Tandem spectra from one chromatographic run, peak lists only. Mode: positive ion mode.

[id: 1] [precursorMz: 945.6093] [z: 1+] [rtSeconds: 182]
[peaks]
(382.226) 9
(389.207) 2
(499.334) 5
(588.540) 5
(695.419) 4
(942.836) 8
(945.614) 100
$$$$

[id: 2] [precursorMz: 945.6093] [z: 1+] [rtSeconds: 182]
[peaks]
(125.093) 27
(231.166) 35
(259.172) 17
(351.215) 10
(436.253) 41
(451.262) 30
(526.244) 13
(547.361) 18
(560.979) 32
(655.542) 18
(718.378) 10
(783.897) 19
(787.146) 23
(812.677) 15
(818.517) 8
(859.649) 24
(862.500) 29
(881.738) 17
(909.700) 30
(913.789) 24
(920.588) 11
(945.609) 100
$$$$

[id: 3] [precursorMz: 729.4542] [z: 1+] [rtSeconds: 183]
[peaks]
(104.278) 2
(698.423) 5
(729.450) 100
$$$$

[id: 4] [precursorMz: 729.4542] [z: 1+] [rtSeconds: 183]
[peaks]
(620.284) 6
(729.456) 100
$$$$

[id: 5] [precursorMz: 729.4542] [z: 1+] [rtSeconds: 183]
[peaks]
(80.024) 4
(362.409) 2
(559.355) 1
(654.158) 9
(680.408) 6
(701.556) 2
(729.456) 100
$$$$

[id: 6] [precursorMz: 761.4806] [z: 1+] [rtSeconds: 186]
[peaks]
(761.485) 100
$$$$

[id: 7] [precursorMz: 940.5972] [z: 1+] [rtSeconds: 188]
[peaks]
(405.779) 2
(696.677) 2
(773.881) 1
(855.617) 1
(940.601) 100
$$$$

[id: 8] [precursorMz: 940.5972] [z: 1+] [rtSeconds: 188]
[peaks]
(527.290) 2
(662.410) 3
(891.597) 1
(940.599) 100
$$$$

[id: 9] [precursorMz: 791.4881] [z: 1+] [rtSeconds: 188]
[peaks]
(57.066) 2
(656.886) 1
(732.582) 2
(739.404) 1
(759.463) 1
(774.479) 2
(791.491) 100
$$$$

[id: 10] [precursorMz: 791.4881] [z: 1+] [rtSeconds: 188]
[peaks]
(251.191) 1
(356.076) 1
(399.385) 2
(436.228) 1
(534.309) 4
(537.048) 1
(569.437) 3
(687.145) 2
(689.424) 3
(716.404) 1
(721.742) 2
(724.410) 2
(725.379) 1
(742.502) 3
(773.478) 2
(791.494) 100
$$$$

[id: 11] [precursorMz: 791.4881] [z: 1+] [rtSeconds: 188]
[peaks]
(153.089) 4
(158.958) 2
(195.097) 4
(221.089) 3
(229.140) 3
(229.177) 4
(263.167) 3
(265.187) 2
(327.184) 2
(359.878) 6
(360.324) 3
(454.728) 2
(648.454) 3
(683.426) 8
(746.450) 3
(757.428) 4
(757.559) 5
(759.455) 13
(760.477) 4
(773.488) 4
(774.468) 2
(791.490) 100
$$$$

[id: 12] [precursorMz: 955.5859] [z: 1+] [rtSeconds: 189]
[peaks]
(57.073) 1
(59.050) 1
(219.167) 1
(899.558) 1
(941.640) 2
(949.557) 1
(955.591) 100
$$$$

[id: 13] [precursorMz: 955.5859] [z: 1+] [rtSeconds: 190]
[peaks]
(281.923) 1
(338.183) 3
(338.221) 1
(356.065) 1
(548.931) 1
(550.934) 1
(562.904) 1
(627.533) 2
(679.413) 1
(693.396) 1
(826.518) 1
(929.382) 3
(944.290) 2
(951.394) 1
(955.593) 100
$$$$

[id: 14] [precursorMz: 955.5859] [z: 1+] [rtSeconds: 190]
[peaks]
(59.047) 3
(190.082) 3
(219.115) 4
(290.056) 3
(293.166) 3
(373.149) 2
(441.270) 2
(449.276) 2
(487.318) 2
(557.941) 2
(578.030) 2
(641.422) 2
(667.329) 2
(677.412) 2
(735.434) 2
(791.458) 2
(800.573) 3
(899.534) 5
(922.749) 2
(941.148) 2
(951.927) 2
(955.592) 100
$$$$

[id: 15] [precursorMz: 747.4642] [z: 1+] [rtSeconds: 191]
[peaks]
(729.449) 1
(747.469) 100
$$$$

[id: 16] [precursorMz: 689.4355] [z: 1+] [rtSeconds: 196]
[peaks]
(87.049) 85
(299.191) 100
(435.224) 47
(464.296) 41
(655.785) 10
(657.433) 37
(658.428) 14
(659.449) 46
(675.455) 18
(687.352) 29
$$$$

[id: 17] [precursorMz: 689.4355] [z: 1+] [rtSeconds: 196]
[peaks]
(87.044) 17
(231.165) 7
(263.161) 21
(287.235) 5
(290.179) 8
(293.203) 17
(299.136) 10
(313.269) 15
(321.194) 6
(356.264) 10
(385.229) 11
(425.247) 6
(497.316) 8
(552.320) 7
(622.224) 6
(635.438) 10
(639.419) 8
(657.425) 9
(660.442) 7
(673.435) 6
(673.480) 9
(689.430) 100
$$$$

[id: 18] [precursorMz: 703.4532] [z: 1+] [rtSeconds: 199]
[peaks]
(703.456) 100
$$$$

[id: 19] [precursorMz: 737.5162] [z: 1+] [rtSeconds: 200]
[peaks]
(87.046) 3
(452.084) 1
(503.104) 2
(600.992) 1
(735.281) 1
(737.514) 100
$$$$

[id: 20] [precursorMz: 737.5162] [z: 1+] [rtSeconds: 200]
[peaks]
(59.062) 1
(400.121) 1
(481.393) 1
(483.277) 2
(495.285) 4
(584.559) 2
(671.463) 1
(691.002) 2
(737.514) 100
$$$$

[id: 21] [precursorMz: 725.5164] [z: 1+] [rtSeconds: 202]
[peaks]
(69.035) 1
(299.252) 1
(483.289) 1
(725.520) 100
$$$$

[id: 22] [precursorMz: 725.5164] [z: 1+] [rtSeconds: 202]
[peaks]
(55.052) 1
(299.253) 1
(483.294) 3
(484.287) 1
(725.521) 100
$$$$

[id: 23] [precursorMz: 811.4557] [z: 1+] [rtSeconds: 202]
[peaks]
(652.331) 2
(674.165) 2
(726.525) 1
(727.508) 1
(729.460) 2
(736.118) 2
(751.455) 1
(752.457) 2
(811.461) 100
$$$$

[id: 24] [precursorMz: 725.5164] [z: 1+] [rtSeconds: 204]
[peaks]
(225.216) 1
(433.295) 1
(483.287) 2
(725.519) 100
$$$$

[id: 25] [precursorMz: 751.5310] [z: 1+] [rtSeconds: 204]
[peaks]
(73.026) 1
(443.022) 1
(483.290) 2
(484.292) 1
(509.306) 1
(751.535) 100
$$$$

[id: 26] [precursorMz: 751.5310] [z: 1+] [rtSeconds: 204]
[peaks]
(85.032) 1
(89.058) 1
(99.043) 1
(255.240) 1
(327.298) 1
(330.233) 1
(433.244) 1
(483.297) 2
(484.544) 1
(511.314) 1
(524.477) 1
(751.536) 100
$$$$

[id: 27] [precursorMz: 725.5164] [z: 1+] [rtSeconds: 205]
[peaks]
(74.040) 1
(221.126) 1
(483.296) 2
(484.289) 1
(503.104) 1
(658.484) 1
(680.452) 2
(709.508) 2
(710.490) 1
(725.517) 100
$$$$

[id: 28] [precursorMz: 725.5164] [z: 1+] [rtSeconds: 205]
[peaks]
(83.081) 2
(91.037) 4
(97.032) 1
(119.082) 4
(234.806) 7
(257.249) 1
(300.261) 1
(409.302) 1
(461.313) 1
(470.570) 3
(483.284) 3
(497.743) 1
(659.433) 1
(681.465) 1
(682.450) 2
(691.484) 1
(709.489) 3
(710.492) 4
(722.922) 1
(725.519) 100
$$$$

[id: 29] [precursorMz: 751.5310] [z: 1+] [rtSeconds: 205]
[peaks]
(61.028) 3
(117.091) 4
(129.072) 1
(242.297) 2
(327.761) 4
(328.263) 2
(397.343) 1
(458.282) 1
(472.306) 2
(475.812) 5
(504.859) 3
(511.304) 2
(579.444) 1
(615.931) 2
(709.502) 2
(710.518) 1
(743.548) 2
(744.094) 2
(746.559) 2
(747.221) 2
(747.892) 1
(751.534) 100
$$$$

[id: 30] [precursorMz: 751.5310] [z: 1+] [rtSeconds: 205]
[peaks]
(57.068) 12
(59.050) 5
(87.041) 4
(99.114) 5
(109.035) 5
(117.090) 4
(119.085) 16
(197.109) 5
(210.119) 10
(242.282) 4
(261.141) 5
(272.187) 7
(301.216) 11
(301.716) 6
(327.756) 10
(330.241) 7
(356.775) 4
(360.766) 4
(483.286) 8
(505.356) 6
(548.205) 4
(751.532) 100
$$$$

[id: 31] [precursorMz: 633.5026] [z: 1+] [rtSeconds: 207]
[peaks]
(81.068) 2
(139.135) 1
(175.128) 1
(233.173) 1
(275.182) 1
(281.851) 2
(409.329) 1
(443.320) 1
(449.803) 2
(475.321) 2
(617.477) 1
(626.480) 1
(628.957) 1
(628.985) 1
(633.503) 100
$$$$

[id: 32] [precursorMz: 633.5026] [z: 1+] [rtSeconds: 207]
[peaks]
(55.051) 1
(59.048) 2
(74.068) 1
(83.087) 1
(153.088) 1
(158.963) 1
(219.129) 1
(226.945) 1
(268.156) 1
(309.318) 1
(314.274) 1
(316.719) 2
(323.082) 1
(351.279) 2
(368.278) 1
(394.007) 1
(447.387) 1
(489.371) 1
(548.996) 1
(617.436) 1
(617.465) 1
(633.503) 100
$$$$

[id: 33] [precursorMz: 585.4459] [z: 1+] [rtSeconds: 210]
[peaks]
(123.043) 2
(175.105) 2
(243.227) 3
(258.146) 6
(295.264) 3
(307.230) 5
(329.246) 4
(385.801) 2
(479.030) 2
(531.357) 4
(534.134) 2
(555.432) 2
(582.224) 1
(585.448) 100
$$$$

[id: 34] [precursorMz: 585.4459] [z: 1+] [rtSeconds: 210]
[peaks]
(58.072) 38
(109.097) 29
(122.065) 46
(133.103) 14
(135.105) 10
(149.094) 35
(165.091) 70
(166.086) 19
(249.140) 12
(260.097) 13
(265.077) 43
(271.217) 61
(302.152) 21
(447.736) 12
(458.387) 22
(459.031) 23
(474.320) 12
(493.449) 9
(504.370) 12
(526.492) 21
(542.309) 24
(585.445) 100
$$$$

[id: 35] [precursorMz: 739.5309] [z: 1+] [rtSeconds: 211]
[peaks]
(221.136) 1
(283.253) 1
(469.919) 1
(483.287) 2
(486.089) 1
(504.123) 1
(739.535) 100
$$$$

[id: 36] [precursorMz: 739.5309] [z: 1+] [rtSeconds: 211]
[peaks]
(81.032) 1
(85.025) 2
(97.026) 1
(101.023) 2
(170.202) 2
(177.114) 1
(281.043) 1
(283.267) 2
(284.092) 1
(291.232) 2
(301.683) 1
(313.269) 1
(356.065) 1
(429.093) 1
(451.332) 1
(483.294) 4
(497.306) 4
(500.352) 1
(671.456) 1
(689.485) 1
(723.181) 1
(739.536) 100
$$$$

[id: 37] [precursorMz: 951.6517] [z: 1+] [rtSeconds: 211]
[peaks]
(85.101) 1
(241.880) 1
(323.219) 2
(352.248) 2
(467.232) 1
(695.403) 7
(696.405) 2
(885.456) 1
(929.514) 1
(947.772) 1
(948.065) 1
(951.654) 100
$$$$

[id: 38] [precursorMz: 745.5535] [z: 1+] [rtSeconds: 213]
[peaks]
(86.093) 1
(266.966) 1
(411.276) 1
(435.237) 2
(436.222) 1
(436.700) 1
(438.534) 1
(443.342) 1
(453.240) 1
(608.417) 1
(619.424) 1
(745.558) 100
$$$$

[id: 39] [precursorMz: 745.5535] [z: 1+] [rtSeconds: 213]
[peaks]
(57.035) 1
(71.084) 1
(86.093) 2
(93.073) 3
(95.046) 4
(162.052) 3
(162.988) 2
(195.099) 3
(279.155) 2
(283.266) 2
(309.141) 2
(321.227) 1
(405.214) 1
(411.279) 1
(433.302) 1
(435.235) 11
(436.229) 2
(453.240) 1
(563.282) 1
(639.501) 1
(659.455) 2
(745.558) 100
$$$$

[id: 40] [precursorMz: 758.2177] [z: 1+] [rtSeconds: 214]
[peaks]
(147.066) 22
(207.032) 23
(221.085) 64
(281.050) 100
(282.053) 30
(283.046) 16
(295.104) 21
(296.098) 17
(308.229) 14
(341.022) 33
(355.070) 19
(371.097) 35
(415.038) 16
(429.087) 59
(430.090) 28
(431.087) 33
(454.917) 17
(503.106) 58
(504.111) 39
(505.116) 29
(506.110) 14
(758.217) 66
$$$$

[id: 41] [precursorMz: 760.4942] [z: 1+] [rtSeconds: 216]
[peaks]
(101.091) 2
(111.153) 1
(277.136) 1
(281.041) 1
(552.542) 2
(724.345) 1
(755.790) 1
(760.496) 100
$$$$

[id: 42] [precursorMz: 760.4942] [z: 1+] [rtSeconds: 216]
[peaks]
(251.125) 1
(298.969) 1
(321.203) 1
(371.097) 1
(429.078) 2
(458.270) 1
(607.403) 1
(623.378) 2
(624.955) 1
(645.398) 1
(675.946) 1
(679.485) 1
(743.462) 2
(756.755) 1
(757.568) 1
(760.495) 100
$$$$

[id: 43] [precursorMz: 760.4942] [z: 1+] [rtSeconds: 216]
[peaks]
(69.071) 2
(135.081) 3
(149.061) 1
(178.008) 1
(208.043) 1
(220.149) 1
(278.704) 1
(288.261) 1
(309.273) 1
(310.283) 1
(321.246) 1
(342.016) 1
(432.164) 1
(442.273) 1
(481.402) 1
(491.353) 1
(504.354) 1
(560.406) 1
(673.458) 1
(743.494) 1
(757.207) 1
(760.495) 100
$$$$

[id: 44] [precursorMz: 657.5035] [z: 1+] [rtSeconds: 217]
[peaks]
(95.047) 3
(110.031) 2
(417.304) 2
(447.314) 3
(599.469) 1
(619.271) 1
(622.527) 1
(622.558) 2
(623.539) 3
(624.005) 1
(653.489) 2
(657.506) 100
$$$$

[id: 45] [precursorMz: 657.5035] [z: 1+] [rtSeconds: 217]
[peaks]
(59.050) 5
(106.143) 1
(117.090) 4
(175.155) 1
(193.081) 2
(266.109) 2
(282.247) 5
(310.168) 2
(319.226) 4
(331.877) 1
(412.309) 5
(466.956) 3
(545.380) 2
(556.426) 4
(587.460) 2
(599.334) 1
(622.545) 7
(622.572) 3
(623.551) 1
(654.398) 1
(657.507) 100
$$$$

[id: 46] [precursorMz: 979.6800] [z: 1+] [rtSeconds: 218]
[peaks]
(117.088) 1
(333.342) 1
(395.243) 1
(429.307) 1
(694.386) 1
(695.413) 16
(696.413) 8
(746.575) 1
(971.740) 1
(979.684) 100
$$$$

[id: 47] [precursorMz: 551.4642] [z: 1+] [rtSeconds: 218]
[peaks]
(295.208) 6
(315.171) 3
(369.985) 8
(451.298) 5
(551.462) 100
$$$$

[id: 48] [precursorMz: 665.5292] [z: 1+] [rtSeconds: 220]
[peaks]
(71.088) 2
(117.091) 2
(267.839) 1
(283.271) 1
(297.274) 1
(609.397) 1
(661.859) 1
(665.534) 100
$$$$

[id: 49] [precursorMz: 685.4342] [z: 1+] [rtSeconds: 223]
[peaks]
(685.437) 100
$$$$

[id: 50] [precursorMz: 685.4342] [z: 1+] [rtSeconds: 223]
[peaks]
(685.194) 1
(685.436) 100
(685.894) 1
$$$$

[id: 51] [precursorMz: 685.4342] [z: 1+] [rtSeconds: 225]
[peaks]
(685.439) 100
$$$$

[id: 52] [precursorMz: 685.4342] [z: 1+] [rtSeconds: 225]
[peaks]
(396.807) 1
(685.439) 100
$$$$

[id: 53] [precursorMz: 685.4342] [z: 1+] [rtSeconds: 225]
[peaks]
(220.863) 1
(685.440) 100
$$$$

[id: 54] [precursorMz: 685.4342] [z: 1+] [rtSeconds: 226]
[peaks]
(491.674) 1
(685.438) 100
$$$$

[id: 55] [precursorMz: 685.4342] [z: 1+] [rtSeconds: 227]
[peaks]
(554.684) 1
(685.440) 100
$$$$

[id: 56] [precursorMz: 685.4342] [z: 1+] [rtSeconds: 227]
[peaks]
(625.001) 1
(685.439) 100
$$$$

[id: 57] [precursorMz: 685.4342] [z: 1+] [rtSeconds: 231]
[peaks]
(550.600) 1
(685.437) 100
$$$$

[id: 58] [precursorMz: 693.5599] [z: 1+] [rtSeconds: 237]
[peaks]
(324.215) 1
(460.299) 2
(590.933) 1
(689.804) 1
(693.563) 100
$$$$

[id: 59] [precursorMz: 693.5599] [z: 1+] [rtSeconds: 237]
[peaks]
(84.079) 3
(111.080) 1
(222.082) 1
(311.298) 1
(356.241) 1
(367.086) 1
(376.240) 1
(421.194) 1
(429.094) 1
(430.080) 1
(441.080) 1
(678.598) 1
(689.822) 1
(690.580) 2
(693.561) 100
$$$$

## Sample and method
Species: Antarctic bacteria
MS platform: Agilent QTOF
Study: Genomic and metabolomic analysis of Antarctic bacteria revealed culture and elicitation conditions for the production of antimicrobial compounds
